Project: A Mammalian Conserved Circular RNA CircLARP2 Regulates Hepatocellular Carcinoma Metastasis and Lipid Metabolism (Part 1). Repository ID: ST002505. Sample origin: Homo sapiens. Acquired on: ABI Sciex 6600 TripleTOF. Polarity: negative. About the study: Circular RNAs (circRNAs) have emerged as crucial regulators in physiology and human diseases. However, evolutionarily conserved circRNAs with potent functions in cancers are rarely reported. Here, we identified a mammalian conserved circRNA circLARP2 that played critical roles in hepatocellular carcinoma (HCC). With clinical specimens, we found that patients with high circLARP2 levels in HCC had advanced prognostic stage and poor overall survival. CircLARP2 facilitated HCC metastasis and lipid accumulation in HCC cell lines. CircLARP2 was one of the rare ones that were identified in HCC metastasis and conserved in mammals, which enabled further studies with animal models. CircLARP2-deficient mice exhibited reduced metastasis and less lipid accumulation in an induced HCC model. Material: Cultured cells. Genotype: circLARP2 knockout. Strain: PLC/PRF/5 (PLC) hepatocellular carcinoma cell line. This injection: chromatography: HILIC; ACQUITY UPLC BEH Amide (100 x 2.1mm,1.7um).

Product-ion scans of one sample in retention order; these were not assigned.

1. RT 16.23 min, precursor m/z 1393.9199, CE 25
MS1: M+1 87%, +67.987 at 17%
133.951	114
152.996	181
215.951	163
215.990	121
253.218	999
281.250	177
389.212	140
400.980	134
829.434	135
1393.914	362

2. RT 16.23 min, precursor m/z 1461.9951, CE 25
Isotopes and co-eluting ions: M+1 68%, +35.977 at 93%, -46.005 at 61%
78.958	314
152.995	999
253.218	612
267.235	643
279.235	954
281.250	581
403.230	267
415.227	335
924.369	189
1285.374	221

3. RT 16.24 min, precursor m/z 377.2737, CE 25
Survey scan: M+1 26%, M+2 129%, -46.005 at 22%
102.029	344
104.953	999
242.838	390
324.513	405

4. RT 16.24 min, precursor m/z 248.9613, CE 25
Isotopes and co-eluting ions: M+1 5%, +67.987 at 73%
112.985	999
180.974	22

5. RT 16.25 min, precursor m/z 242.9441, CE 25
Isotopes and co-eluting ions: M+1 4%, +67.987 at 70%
146.961	265
174.956	999

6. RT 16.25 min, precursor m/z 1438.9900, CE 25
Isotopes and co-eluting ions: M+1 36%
78.958	529
152.996	571
214.859	277
253.220	176
267.234	413
279.234	999
280.238	219
281.250	242
415.229	238
1438.998	160

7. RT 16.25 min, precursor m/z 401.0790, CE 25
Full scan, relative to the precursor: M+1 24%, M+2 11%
112.985	780
217.801	208
313.101	452
331.111	999
357.090	826

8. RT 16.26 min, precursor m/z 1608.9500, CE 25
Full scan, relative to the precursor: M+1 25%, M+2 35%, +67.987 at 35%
78.451	640
95.258	669
146.491	611
169.683	681
190.321	646
253.217	879
318.560	648
1472.971	999

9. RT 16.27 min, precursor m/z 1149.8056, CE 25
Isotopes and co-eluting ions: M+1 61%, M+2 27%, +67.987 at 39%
112.985	999
180.973	143
195.126	43
301.949	107
707.881	56

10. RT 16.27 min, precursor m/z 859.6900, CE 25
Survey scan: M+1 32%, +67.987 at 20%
84.068	85
148.173	82
149.012	81
168.043	227
281.248	100
578.084	92
651.704	102
741.949	98
799.676	999

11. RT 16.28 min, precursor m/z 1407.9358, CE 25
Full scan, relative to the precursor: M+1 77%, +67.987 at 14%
78.958	98
152.995	370
253.218	999
267.234	417
279.231	129
281.249	340
389.211	184
815.426	106
1368.658	88
1407.927	580

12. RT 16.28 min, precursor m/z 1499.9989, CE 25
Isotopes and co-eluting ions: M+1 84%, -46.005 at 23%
78.958	364
152.996	544
215.085	114
279.233	635
281.249	999
415.227	230
417.245	216
435.257	149
745.493	117
1499.992	167

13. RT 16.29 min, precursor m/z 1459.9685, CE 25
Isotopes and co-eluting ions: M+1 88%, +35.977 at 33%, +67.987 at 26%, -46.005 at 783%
152.995	252
253.218	190
267.235	400
279.235	999
281.249	390
415.226	108
841.453	133
855.473	115
1343.489	115
1459.948	453

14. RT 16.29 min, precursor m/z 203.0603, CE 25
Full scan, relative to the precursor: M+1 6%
114.938	132
115.920	41
116.928	37
118.966	93
156.999	54
158.997	58
160.893	86
161.013	999
175.064	31
203.060	221

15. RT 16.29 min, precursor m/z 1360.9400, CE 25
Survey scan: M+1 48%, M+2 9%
78.958	546
152.996	513
217.807	381
253.218	999
267.234	387
281.248	359
510.832	300
646.461	408
714.550	328
1182.038	339

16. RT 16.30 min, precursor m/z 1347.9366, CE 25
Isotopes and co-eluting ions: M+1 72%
78.958	620
152.995	999
227.202	966
253.218	884
255.234	880
281.249	793
363.198	281
417.242	251
645.453	290
1347.930	415

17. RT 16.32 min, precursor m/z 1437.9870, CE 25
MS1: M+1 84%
78.958	467
152.995	723
253.218	311
267.234	500
279.234	999
281.250	525
403.228	156
415.227	352
683.471	144
1437.979	177

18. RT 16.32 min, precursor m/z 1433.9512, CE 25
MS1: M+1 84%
78.959	153
152.996	448
253.218	999
267.233	740
279.233	755
281.250	701
301.948	288
389.211	184
403.226	143
829.437	171

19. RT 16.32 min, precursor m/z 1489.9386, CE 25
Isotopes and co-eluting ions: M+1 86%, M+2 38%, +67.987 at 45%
118.064	72
152.995	337
204.865	68
253.219	999
281.250	903
389.212	278
419.751	61
478.912	74
829.448	305
1421.944	693

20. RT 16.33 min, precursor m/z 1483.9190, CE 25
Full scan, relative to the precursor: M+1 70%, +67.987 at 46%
253.217	351
257.911	321
281.256	271
288.923	333
344.949	448
436.996	999
677.860	254
779.787	299
891.410	634
1483.922	420

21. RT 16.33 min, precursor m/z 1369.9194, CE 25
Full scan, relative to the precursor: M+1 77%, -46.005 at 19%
90.036	418
152.996	748
184.791	433
227.202	726
253.219	876
255.234	771
281.250	971
349.839	430
716.237	418
1369.917	999

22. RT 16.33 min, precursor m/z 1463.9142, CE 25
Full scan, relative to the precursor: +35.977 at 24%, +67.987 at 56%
78.958	273
152.996	743
217.800	348
227.201	328
253.218	755
279.234	296
281.249	999
794.354	273
983.562	258
1395.926	741

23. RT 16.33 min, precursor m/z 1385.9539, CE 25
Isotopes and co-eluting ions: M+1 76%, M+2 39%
78.958	369
152.995	579
253.218	999
267.233	376
279.232	159
281.250	385
389.211	322
657.454	145
671.471	163
1385.952	157

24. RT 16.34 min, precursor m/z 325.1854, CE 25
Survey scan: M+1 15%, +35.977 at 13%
84.871	25
85.038	25
103.104	25
110.883	27
134.973	23
189.008	40
213.999	23
301.897	38
325.185	999

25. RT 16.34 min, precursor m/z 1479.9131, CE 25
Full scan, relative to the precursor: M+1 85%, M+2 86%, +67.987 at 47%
96.871	229
152.996	317
253.219	999
281.249	904
449.912	222
601.792	229
829.435	247
907.550	234
1191.096	278
1421.941	404

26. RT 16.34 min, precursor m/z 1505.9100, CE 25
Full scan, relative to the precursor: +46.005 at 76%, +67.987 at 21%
79.785	382
253.219	990
256.650	484
260.884	407
281.250	660
301.899	999
409.605	472
419.355	431
596.927	423
948.374	477

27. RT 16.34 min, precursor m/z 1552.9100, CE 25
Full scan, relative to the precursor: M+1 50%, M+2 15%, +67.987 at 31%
107.939	741
133.194	717
166.582	736
215.553	887
215.572	752
412.932	950
418.989	999
1131.683	794

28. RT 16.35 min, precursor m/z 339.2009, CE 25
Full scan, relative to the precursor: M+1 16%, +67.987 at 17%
138.459	43
217.798	50
339.201	999

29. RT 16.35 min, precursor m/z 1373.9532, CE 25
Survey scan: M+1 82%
78.958	406
152.996	628
227.202	309
253.218	999
255.234	330
281.250	732
389.211	380
645.453	203
671.468	207
1373.953	224

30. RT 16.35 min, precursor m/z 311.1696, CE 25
146.960	63
174.956	917
223.041	119
241.050	65
246.754	31
267.029	153
311.169	999

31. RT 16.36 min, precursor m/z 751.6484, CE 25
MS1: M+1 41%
75.307	809
90.905	939
721.136	999

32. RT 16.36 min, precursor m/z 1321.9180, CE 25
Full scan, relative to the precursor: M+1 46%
78.958	485
152.996	847
190.954	470
214.964	999
227.203	651
255.233	919
391.227	579
419.143	541
592.478	557
716.507	495

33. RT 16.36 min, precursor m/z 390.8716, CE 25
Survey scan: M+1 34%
144.922	391
157.119	272
158.940	372
202.930	999
226.056	276

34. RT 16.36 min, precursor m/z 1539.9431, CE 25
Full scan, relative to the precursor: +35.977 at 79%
98.337	784
142.871	691
253.219	873
268.071	716
281.245	999
354.837	833

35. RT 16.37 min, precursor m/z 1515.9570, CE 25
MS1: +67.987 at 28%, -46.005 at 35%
152.995	255
253.218	673
279.235	691
281.250	999
306.791	271
555.093	281
855.468	283
1020.043	301
1066.192	305
1447.964	559

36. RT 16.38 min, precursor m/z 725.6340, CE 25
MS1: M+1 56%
77.643	794
102.860	813
131.573	963
216.631	867
471.065	999
608.042	887

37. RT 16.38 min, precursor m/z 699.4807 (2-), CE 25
76.387	88
152.996	156
253.218	593
281.250	999
389.212	118
417.250	88
692.703	94
693.767	105
699.480	165
714.971	100

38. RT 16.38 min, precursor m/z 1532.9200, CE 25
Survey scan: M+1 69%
108.820	419
175.106	423
214.139	999
214.160	768
300.858	473
301.943	470
419.829	462
437.954	426
688.321	444
915.238	476

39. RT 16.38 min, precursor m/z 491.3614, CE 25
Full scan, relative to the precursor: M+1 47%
206.231	869
217.810	999
248.114	973
373.132	946
383.702	907

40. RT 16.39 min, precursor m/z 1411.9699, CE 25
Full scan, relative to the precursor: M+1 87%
78.958	502
152.995	999
253.218	902
267.234	565
279.234	914
281.249	606
389.210	342
403.228	201
415.230	276
1411.957	262

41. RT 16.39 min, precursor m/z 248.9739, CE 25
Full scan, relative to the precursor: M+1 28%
112.985	133
248.974	999

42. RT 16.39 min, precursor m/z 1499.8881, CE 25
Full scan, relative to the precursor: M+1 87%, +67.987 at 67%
152.996	447
279.234	382
281.249	999
284.804	419
415.226	479
417.242	416
501.211	411
602.984	371
693.498	464
1437.939	423

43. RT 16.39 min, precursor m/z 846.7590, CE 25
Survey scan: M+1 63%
113.869	337
214.089	445
217.099	339
281.251	591
301.947	999

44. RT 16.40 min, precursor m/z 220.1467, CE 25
90.776	87
107.413	90
220.148	999

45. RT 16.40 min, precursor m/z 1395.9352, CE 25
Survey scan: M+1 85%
78.958	121
152.996	330
227.202	256
253.218	999
255.235	323
281.250	666
389.213	191
803.433	200
829.446	137
1395.930	627

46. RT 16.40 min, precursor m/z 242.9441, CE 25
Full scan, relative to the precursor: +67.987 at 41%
146.961	266
174.956	999
189.010	20
217.798	22

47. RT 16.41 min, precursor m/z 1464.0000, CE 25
78.958	442
152.995	809
253.218	411
267.235	436
279.234	999
281.251	883
301.949	268
305.251	280
415.228	235
417.238	157

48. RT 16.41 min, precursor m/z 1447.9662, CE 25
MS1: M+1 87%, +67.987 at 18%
78.958	129
152.996	413
253.218	724
279.234	682
281.250	999
389.210	179
415.228	145
829.445	284
855.459	255
1447.966	536

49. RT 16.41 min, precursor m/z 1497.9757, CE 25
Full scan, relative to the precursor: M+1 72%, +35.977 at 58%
133.110	385
158.817	373
228.755	412
281.251	999
609.345	415
778.621	438
1130.846	623
1255.733	499

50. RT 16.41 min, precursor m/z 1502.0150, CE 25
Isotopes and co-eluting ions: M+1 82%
113.127	334
146.673	376
152.995	999
237.195	338
279.234	708
281.249	919
301.899	768
883.570	341
1124.958	332
1378.422	348

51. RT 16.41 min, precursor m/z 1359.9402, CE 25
181.073	800
232.002	790
253.217	999
253.830	984
348.130	927
517.523	790
658.737	822
939.482	812
1012.531	916

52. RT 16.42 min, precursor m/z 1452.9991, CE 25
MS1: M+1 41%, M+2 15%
78.958	403
152.995	582
279.234	999
280.237	312
281.250	622
282.254	220
415.227	353
433.239	128
697.487	214
698.487	214

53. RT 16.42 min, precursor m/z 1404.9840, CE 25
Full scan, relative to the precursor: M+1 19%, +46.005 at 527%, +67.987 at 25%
78.958	926
152.996	771
253.219	999
254.222	874
255.226	541
281.250	663
282.254	648
283.258	342
390.217	323
674.471	298

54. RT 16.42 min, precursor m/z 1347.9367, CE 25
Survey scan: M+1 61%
78.958	494
152.996	907
227.202	533
253.219	694
255.234	999
281.250	534
363.197	309
389.212	244
391.228	502
1347.938	242

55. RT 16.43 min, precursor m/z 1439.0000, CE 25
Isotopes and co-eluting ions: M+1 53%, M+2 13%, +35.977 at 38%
78.958	536
152.996	999
253.218	856
267.234	395
279.234	678
280.238	290
281.249	749
389.213	211
415.227	205
417.244	174

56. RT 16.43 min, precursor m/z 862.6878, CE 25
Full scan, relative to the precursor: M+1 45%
233.083	570
248.107	546
484.722	293
847.665	999
862.682	990

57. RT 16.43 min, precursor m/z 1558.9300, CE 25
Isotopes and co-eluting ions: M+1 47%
85.936	485
86.508	493
112.378	597
166.559	602
176.996	538
253.218	999
281.252	688
356.262	608
1422.962	900

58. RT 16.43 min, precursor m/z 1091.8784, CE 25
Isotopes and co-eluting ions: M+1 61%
103.978	692
171.849	676
254.991	712
433.203	896
554.778	660
660.883	786
887.800	747
1031.853	999

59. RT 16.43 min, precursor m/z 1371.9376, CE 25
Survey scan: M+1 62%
78.958	155
152.995	376
253.218	999
281.251	256
301.900	214
389.213	220
643.438	162
671.469	141
777.366	109
1371.934	141

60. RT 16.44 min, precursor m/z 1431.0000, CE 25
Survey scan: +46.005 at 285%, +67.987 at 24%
78.958	771
152.996	889
253.219	599
254.222	634
279.235	535
280.237	639
281.249	897
282.253	999
283.257	632
1430.999	507

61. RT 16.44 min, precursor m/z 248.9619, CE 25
112.985	999

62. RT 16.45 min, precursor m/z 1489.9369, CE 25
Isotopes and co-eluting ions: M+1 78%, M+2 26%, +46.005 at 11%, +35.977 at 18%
78.958	173
152.996	395
253.218	911
267.232	156
281.250	999
301.899	212
389.212	185
417.241	150
829.440	401
1421.953	673

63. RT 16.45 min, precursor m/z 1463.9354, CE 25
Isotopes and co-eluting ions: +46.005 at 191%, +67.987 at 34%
78.958	264
139.926	128
152.995	780
253.218	661
267.235	321
279.234	999
281.249	975
305.255	130
389.214	192
415.229	349

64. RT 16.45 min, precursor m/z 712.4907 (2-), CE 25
75.167	145
80.816	175
104.986	162
253.218	346
279.235	267
281.249	999
282.254	189
301.904	490
420.113	219

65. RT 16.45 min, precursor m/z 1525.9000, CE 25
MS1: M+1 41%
76.691	741
90.763	944
109.030	866
130.049	801
502.772	999
655.494	964

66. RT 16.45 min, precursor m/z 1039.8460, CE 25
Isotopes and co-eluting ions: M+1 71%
147.989	612
273.184	568
280.173	587
453.777	578
979.824	999

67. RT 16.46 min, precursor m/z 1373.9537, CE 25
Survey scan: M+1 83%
78.958	478
152.996	707
227.202	287
253.218	999
255.234	470
281.250	613
389.211	336
391.227	178
645.453	174
1373.954	208

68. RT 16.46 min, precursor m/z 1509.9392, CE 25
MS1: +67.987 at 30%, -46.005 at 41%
233.300	224
253.218	239
281.250	278
288.921	544
333.724	284
344.948	683
418.987	300
436.995	999
556.617	262
891.424	443

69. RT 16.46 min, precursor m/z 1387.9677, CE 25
78.958	379
152.995	775
241.219	203
253.218	999
269.249	370
281.249	600
389.213	291
659.465	152
671.475	144
1387.972	264

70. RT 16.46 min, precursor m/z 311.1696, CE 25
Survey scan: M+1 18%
100.968	30
171.914	39
174.956	698
223.040	113
241.051	92
267.031	81
301.954	57
311.170	999

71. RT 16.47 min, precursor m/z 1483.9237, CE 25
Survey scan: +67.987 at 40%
133.085	283
248.072	297
326.936	433
436.995	999
789.069	313
891.415	543

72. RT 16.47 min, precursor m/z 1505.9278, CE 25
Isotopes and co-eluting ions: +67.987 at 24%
75.896	318
88.727	331
93.255	346
188.626	363
253.219	746
253.295	381
258.249	402
279.235	683
281.249	999
970.071	407

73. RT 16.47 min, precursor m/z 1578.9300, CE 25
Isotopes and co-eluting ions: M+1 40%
88.899	893
205.054	789
207.070	955
216.898	867
217.411	919
290.024	999
370.050	826
405.994	812
455.849	893
592.400	965

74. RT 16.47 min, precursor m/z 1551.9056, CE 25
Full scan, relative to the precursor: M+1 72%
76.238	820
120.886	780
121.284	774
188.698	908
204.339	821
260.337	879
375.402	853
644.721	890
717.390	939
1027.980	999

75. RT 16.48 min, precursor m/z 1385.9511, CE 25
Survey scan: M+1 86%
78.958	390
152.996	630
215.750	337
253.219	999
267.236	453
281.250	275
285.087	196
389.212	423
420.066	231
420.127	193

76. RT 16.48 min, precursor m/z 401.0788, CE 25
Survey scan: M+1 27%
138.892	189
310.219	175
313.099	606
331.110	999
357.088	703

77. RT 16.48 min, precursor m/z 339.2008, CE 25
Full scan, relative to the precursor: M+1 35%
94.263	36
214.965	102
272.381	42
298.315	40
339.200	999

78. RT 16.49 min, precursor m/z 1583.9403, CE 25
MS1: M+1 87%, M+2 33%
117.696	377
196.121	405
209.991	357
218.355	395
253.218	707
279.235	813
281.252	586
313.343	339
861.759	407
1447.961	999

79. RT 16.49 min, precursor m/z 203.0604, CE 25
114.938	167
115.920	58
118.965	81
158.892	53
160.892	115
161.013	999
201.044	44
203.061	324

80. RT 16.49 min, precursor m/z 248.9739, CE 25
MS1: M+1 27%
112.985	186
248.974	999

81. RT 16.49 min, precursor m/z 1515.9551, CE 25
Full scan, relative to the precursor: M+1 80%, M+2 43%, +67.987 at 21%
78.959	120
152.996	365
253.218	620
266.291	114
279.234	738
281.249	999
301.901	263
829.442	266
855.458	248
1447.952	728

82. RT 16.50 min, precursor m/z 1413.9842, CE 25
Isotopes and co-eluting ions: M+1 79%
78.958	470
152.996	767
253.218	949
267.234	534
281.250	999
389.211	370
403.227	196
671.467	233
685.483	264
1413.996	214

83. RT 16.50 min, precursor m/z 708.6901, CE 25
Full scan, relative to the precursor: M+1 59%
195.921	791
225.012	713
353.743	851
479.137	999
528.330	786

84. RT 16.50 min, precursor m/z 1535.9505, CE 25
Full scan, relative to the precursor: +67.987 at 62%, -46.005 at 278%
207.286	640
239.446	671
269.055	704
344.949	685
436.997	999
823.170	766
917.429	895
1150.545	630
1211.650	751
1535.967	827

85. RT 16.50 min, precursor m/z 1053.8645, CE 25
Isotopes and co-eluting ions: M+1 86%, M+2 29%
119.847	274
139.919	309
168.042	380
170.160	278
215.114	595
271.226	286
874.332	336
911.829	344
993.845	999

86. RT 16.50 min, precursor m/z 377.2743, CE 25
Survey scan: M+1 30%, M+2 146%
205.706	947
234.737	764
266.598	745
321.578	938
335.932	999

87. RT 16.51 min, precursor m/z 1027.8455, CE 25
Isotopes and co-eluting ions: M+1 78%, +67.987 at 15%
168.043	211
283.266	347
297.283	320
496.191	198
669.535	202
683.549	373
967.822	999

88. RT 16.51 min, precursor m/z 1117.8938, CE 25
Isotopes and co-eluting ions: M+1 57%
120.815	999
153.915	898
320.188	769
353.711	769

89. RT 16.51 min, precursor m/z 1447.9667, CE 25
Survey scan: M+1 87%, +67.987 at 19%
152.996	393
253.218	790
279.234	698
281.250	999
389.211	141
415.228	130
417.244	170
829.445	271
855.461	241
1447.967	604

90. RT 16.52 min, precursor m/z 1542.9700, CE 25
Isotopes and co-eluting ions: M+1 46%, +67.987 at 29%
78.958	285
152.996	300
253.219	391
279.236	999
280.237	324
281.250	935
282.254	297
415.226	440
1224.706	294
1474.969	607

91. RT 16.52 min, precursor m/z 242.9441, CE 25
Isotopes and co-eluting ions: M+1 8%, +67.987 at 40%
146.961	253
174.956	999

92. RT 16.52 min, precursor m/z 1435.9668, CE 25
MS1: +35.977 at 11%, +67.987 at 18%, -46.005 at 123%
78.958	107
152.995	377
253.218	903
267.235	559
279.235	120
281.250	999
389.212	203
829.446	286
843.464	236
1435.968	591

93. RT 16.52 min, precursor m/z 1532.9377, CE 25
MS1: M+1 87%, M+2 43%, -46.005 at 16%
99.977	338
101.078	343
152.156	344
173.184	354
279.234	891
281.250	999
301.903	697
413.047	339
458.945	346
1041.096	359

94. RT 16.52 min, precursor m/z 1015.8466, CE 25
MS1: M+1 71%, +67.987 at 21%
168.044	225
177.986	159
201.863	173
215.092	365
283.267	794
313.166	178
671.555	662
955.826	999

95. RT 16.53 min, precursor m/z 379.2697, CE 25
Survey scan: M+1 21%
86.957	72
95.083	68
113.883	80
124.853	77
174.956	999
242.944	156
301.947	173
310.148	84
311.170	210
327.033	92

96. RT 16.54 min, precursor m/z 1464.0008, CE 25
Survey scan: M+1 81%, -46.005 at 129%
78.958	246
152.995	595
253.218	311
267.235	290
279.234	456
281.250	999
301.898	178
303.236	136
415.229	137
417.244	185

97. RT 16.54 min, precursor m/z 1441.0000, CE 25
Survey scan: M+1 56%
78.958	644
152.996	763
253.218	368
267.232	628
279.235	999
280.239	205
281.250	929
282.254	292
638.578	196
1441.013	277

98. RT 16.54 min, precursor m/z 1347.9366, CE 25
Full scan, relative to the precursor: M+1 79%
152.995	842
227.203	618
253.218	836
255.234	999
272.796	616
281.250	857
475.472	532
839.517	652

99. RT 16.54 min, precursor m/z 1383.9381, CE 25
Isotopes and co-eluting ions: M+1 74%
217.801	660
365.441	512
579.748	625
1383.938	999

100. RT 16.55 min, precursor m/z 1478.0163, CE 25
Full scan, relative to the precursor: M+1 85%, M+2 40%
78.958	440
152.995	677
279.234	789
281.250	999
305.250	503
415.227	269
417.241	211
697.487	170
723.499	159
1478.033	151

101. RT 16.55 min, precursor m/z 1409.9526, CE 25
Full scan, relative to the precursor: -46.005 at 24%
152.996	345
241.219	286
253.218	932
255.235	218
267.233	320
281.248	999
446.371	196
817.436	170
1102.348	169
1409.962	746

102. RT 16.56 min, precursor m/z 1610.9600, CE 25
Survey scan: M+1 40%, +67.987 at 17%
117.438	491
118.716	546
279.234	706
301.898	999
318.101	548
1257.682	700

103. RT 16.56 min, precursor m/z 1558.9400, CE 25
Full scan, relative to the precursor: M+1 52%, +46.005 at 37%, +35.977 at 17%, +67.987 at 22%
168.534	460
216.132	999
253.220	538
316.698	463
419.941	588
446.630	530
518.597	428
740.955	497
1170.661	498
1373.886	471

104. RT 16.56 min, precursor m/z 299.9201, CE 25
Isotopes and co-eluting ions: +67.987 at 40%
88.990	287
112.985	433
180.927	240
187.942	999
187.963	249
231.933	624

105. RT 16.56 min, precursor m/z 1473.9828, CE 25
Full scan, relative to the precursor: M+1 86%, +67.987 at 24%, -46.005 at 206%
78.958	143
152.995	429
253.218	225
279.234	919
281.250	999
305.250	182
415.226	170
417.241	160
855.459	316
1473.984	464

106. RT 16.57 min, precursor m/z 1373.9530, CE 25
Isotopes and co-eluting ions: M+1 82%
78.958	499
152.996	752
227.203	368
253.218	999
255.234	493
281.250	794
389.213	354
391.225	166
645.454	247
1373.947	224

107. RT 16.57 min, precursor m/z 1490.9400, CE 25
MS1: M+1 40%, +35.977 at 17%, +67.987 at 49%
78.959	282
152.996	506
253.218	800
279.233	353
280.236	273
281.249	999
282.255	281
301.947	707
1313.306	349
1422.944	315

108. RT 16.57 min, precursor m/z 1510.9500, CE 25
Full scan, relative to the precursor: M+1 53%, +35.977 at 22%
106.673	665
131.537	727
134.574	772
226.876	695
257.567	846
300.423	667
305.010	854
363.963	919
436.994	999
1293.426	860

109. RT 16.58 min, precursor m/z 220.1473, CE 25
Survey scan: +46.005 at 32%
160.893	88
179.174	48
220.147	999

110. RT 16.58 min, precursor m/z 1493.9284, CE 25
213.959	394
217.799	462
253.219	563
281.250	999
419.457	436
501.733	443
674.454	440
737.453	503
757.417	469
1465.830	470

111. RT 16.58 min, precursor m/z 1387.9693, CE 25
78.958	596
152.996	999
241.218	314
253.218	911
255.234	440
267.234	454
281.250	959
389.212	324
417.243	260
1387.967	292

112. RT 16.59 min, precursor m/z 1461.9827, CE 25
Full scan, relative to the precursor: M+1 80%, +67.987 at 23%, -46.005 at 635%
152.995	459
253.219	155
267.234	450
279.234	744
281.250	999
301.950	203
415.227	164
843.467	240
855.467	162
1461.988	583

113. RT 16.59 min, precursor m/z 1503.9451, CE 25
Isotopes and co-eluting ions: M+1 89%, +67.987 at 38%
78.958	274
152.995	458
253.218	548
267.233	341
281.250	999
282.253	222
389.211	142
417.243	250
843.452	151
1435.977	458

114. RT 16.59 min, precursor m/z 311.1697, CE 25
146.961	96
174.956	999
215.084	30
215.104	20
223.040	70
241.051	50
242.944	32
267.030	93
311.169	755

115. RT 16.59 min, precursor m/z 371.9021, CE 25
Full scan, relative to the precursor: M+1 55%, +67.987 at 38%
214.136	999
214.156	444
217.841	444
301.903	523

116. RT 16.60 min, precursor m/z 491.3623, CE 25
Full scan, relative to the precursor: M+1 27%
75.470	621
86.837	859
121.109	743
156.110	999

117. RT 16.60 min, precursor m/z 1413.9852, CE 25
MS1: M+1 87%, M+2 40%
78.958	450
152.995	765
253.218	832
267.234	641
281.250	999
389.211	327
403.227	229
417.243	242
671.469	242
685.485	231

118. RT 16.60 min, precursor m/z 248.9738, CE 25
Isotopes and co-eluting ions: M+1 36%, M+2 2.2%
112.985	451
180.973	14
248.974	999
